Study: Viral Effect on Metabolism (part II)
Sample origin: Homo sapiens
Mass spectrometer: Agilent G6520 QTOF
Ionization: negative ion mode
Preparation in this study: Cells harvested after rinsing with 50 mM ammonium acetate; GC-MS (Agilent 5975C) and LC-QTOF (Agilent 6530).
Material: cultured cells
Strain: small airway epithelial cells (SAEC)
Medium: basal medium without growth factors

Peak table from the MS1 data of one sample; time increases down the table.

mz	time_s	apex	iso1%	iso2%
714.530	120	1.1e3	-	-
242.177	121	2.9e3	-	-
375.309	121	2.6e3	39	-
399.311	121	2.5e3	37	-
459.377	121	2.0e3	-	-
709.645	121	1.4e3	-	-
730.540	121	1.4e3	-	-
756.552	121	1.3e3	-	-
716.536	121	1.2e3	-	-
233.185	121	1.1e3	-	-
860.605	121	1.1e3	-	-
618.481	121	1.1e3	-	-
373.294	122	3.5e3	-	-
845.279	122	2.0e3	44	-
620.597	122	1.6e3	-	-
570.491	122	1.5e3	46	-
387.305	122	1.3e3	-	-
725.511	122	1.3e3	-	-
519.400	122	1.3e3	-	-
765.196	122	1.2e3	-	-
131.033	122	1.1e3	-	-
477.355	122	1.1e3	-	-
293.176	122	1.0e3	-	-
265.254	123	2.8e3	-	-
699.533	123	2.6e3	-	-
834.592	123	1.8e3	-	-
166.048	123	1.5e3	-	-
623.490	123	1.4e3	-	-
833.590	123	1.1e3	-	-
618.580	124	1.6e3	-	-
254.220	124	1.4e3	-	-
385.162	124	1.3e3	-	-
1069.305	125	3.5e3	-	-
684.462	125	1.2e3	-	-
1047.323	126	1.2e3	-	-
253.081	126	1.2e3	-	-
247.170	127	1.9e3	-	-
1063.295	127	1.5e3	51	-
123.012	128	3.0e3	-	-
233.189	128	2.2e3	-	-
217.027	128	1.5e3	-	-
221.160	128	1.5e3	-	-
1070.307	128	1.4e3	-	-
133.065	129	2.5e3	-	-
529.158	129	2.2e3	-	-
1085.278	129	1.8e3	-	-
757.156	129	1.4e3	-	-
299.118	129	1.4e3	-	-
225.085	129	1.4e3	-	-
749.171	129	1.4e3	-	-
148.041	129	1.3e3	-	-
759.149	129	1.2e3	-	-
359.167	129	1.2e3	-	-
765.159	129	1.2e3	-	-
329.163	129	1.2e3	-	-
705.579	129	1.1e3	-	-
228.203	129	1.1e3	-	-
363.259	130	1.2e3	-	-
135.046	130	1.2e3	-	-
481.201	131	3.7e3	38	-
209.073	131	1.6e3	-	-
271.087	131	1.4e3	-	-
223.074	131	1.3e3	-	-
175.163	131	1.3e3	-	-
366.110	131	1.3e3	-	-
227.108	132	3.5e3	-	-
212.075	132	2.1e3	-	-
206.162	132	1.4e3	-	-
253.077	132	1.3e3	-	-
388.815	133	1.6e3	-	-
763.163	133	1.1e3	-	-
144.045	134	1.5e3	-	-
129.091	134	1.5e3	-	-
386.817	134	1.4e3	-	-
415.040	134	1.4e3	-	-
352.855	134	1.4e3	-	-
356.104	134	1.3e3	-	-
354.855	134	1.3e3	-	-
138.019	135	1.2e3	-	-
347.008	136	1.3e3	-	-
1055.628	136	1.3e3	-	-
521.171	137	3.3e3	26	-
404.104	137	3.1e3	-	-
1029.611	137	2.2e3	57	28
216.036	137	1.4e3	-	-
987.597	137	1.3e3	44	-
672.473	137	1.3e3	-	-
205.053	137	1.2e3	-	-
579.206	138	3.2e3	30	-
972.604	138	2.0e3	-	-
1001.585	138	1.9e3	57	47
700.546	138	1.9e3	-	-
1027.598	138	1.7e3	-	-
974.609	138	1.7e3	-	-
365.264	138	1.5e3	-	-
701.554	138	1.4e3	-	-
973.588	138	1.3e3	-	-
186.973	139	3.3e3	-	-
781.572	139	1.7e3	-	-
1015.985	139	1.5e3	-	-
181.069	139	1.4e3	-	-
311.168	140	3.0e3	-	-
684.599	140	2.9e3	-	-
137.028	140	2.0e3	-	-
233.043	140	1.6e3	-	-
383.065	140	1.4e3	-	-
957.969	141	3.9e3	24	-
136.937	141	3.1e3	-	-
399.074	141	2.9e3	-	-
247.047	141	2.4e3	-	-
265.147	141	2.3e3	-	-
221.025	141	1.8e3	-	-
727.993	141	1.5e3	-	-
461.041	141	1.5e3	-	-
112.986	141	1.4e3	-	-
168.969	141	1.4e3	-	-
293.180	141	1.2e3	-	-
686.604	141	1.1e3	-	-
283.032	141	1.1e3	-	-
116.928	142	3.5e3	-	-
325.185	142	3.3e3	22	-
715.973	142	2.5e3	-	-
115.076	142	2.1e3	-	-
339.201	142	2.0e3	-	-
291.102	142	1.3e3	-	-
155.946	142	1.2e3	-	-
387.113	142	1.2e3	-	-
202.054	142	1.2e3	-	-
165.030	142	1.2e3	-	-
143.107	143	3.2e3	-	-
882.996	143	3.1e3	22	-
269.247	143	2.2e3	-	-
849.615	143	1.7e3	-	-
183.007	143	1.4e3	-	-
866.005	143	1.3e3	-	-
1031.981	143	1.2e3	77	-
285.270	143	1.2e3	-	-
783.003	143	1.1e3	-	-
840.008	143	1.1e3	-	-
867.002	144	3.4e3	26	-
833.606	144	2.8e3	-	-
784.586	144	2.8e3	-	-
831.600	144	2.7e3	-	-
645.452	144	2.4e3	32	-
657.481	144	2.1e3	-	-
659.499	144	1.8e3	-	-
860.608	144	1.4e3	-	-
211.133	144	1.4e3	-	-
257.238	144	1.3e3	-	-
880.576	144	1.3e3	-	-
840.577	144	1.3e3	-	-
297.152	144	1.2e3	-	-
767.007	144	1.0e3	-	-
737.536	145	3.5e3	-	-
814.559	145	2.7e3	52	-
618.483	145	2.5e3	47	-
810.674	145	2.0e3	60	-
731.541	145	1.7e3	-	-
642.483	145	1.2e3	-	-
718.537	145	1.2e3	-	-
419.245	145	1.1e3	-	-
736.529	146	4.0e3	-	-
774.551	146	3.8e3	53	-
734.537	146	3.7e3	-	-
554.342	146	3.3e3	-	-
236.179	146	3.0e3	-	-
496.343	146	2.3e3	-	-
687.534	146	2.0e3	-	-
580.359	146	1.9e3	-	-
278.175	146	1.8e3	-	-
582.361	146	1.6e3	-	-
303.203	146	1.5e3	-	-
770.563	147	2.9e3	46	-
746.530	147	2.4e3	-	-
581.364	147	1.4e3	-	-
151.042	147	1.3e3	-	-
894.944	148	2.4e3	-	-
1092.659	149	1.8e3	-	-
433.294	149	1.7e3	-	-
407.278	149	1.2e3	-	-
296.083	150	3.2e3	-	-
738.512	151	3.9e3	46	-
1066.642	151	3.8e3	51	-
743.169	151	3.3e3	-	-
741.183	151	3.1e3	177	-
720.498	151	2.5e3	47	-
1064.629	151	1.7e3	68	-
1082.640	151	1.6e3	61	-
239.077	151	1.6e3	-	-
381.067	151	1.4e3	-	-
380.977	153	1.4e3	-	-
1038.615	153	1.2e3	65	-
1040.628	155	3.8e3	-	-
253.074	155	3.4e3	-	-
670.480	155	2.6e3	47	-
388.815	155	1.2e3	-	-
662.471	155	1.0e3	-	-
660.459	156	2.9e3	49	-
644.464	156	2.4e3	46	-
1028.593	156	1.4e3	68	-
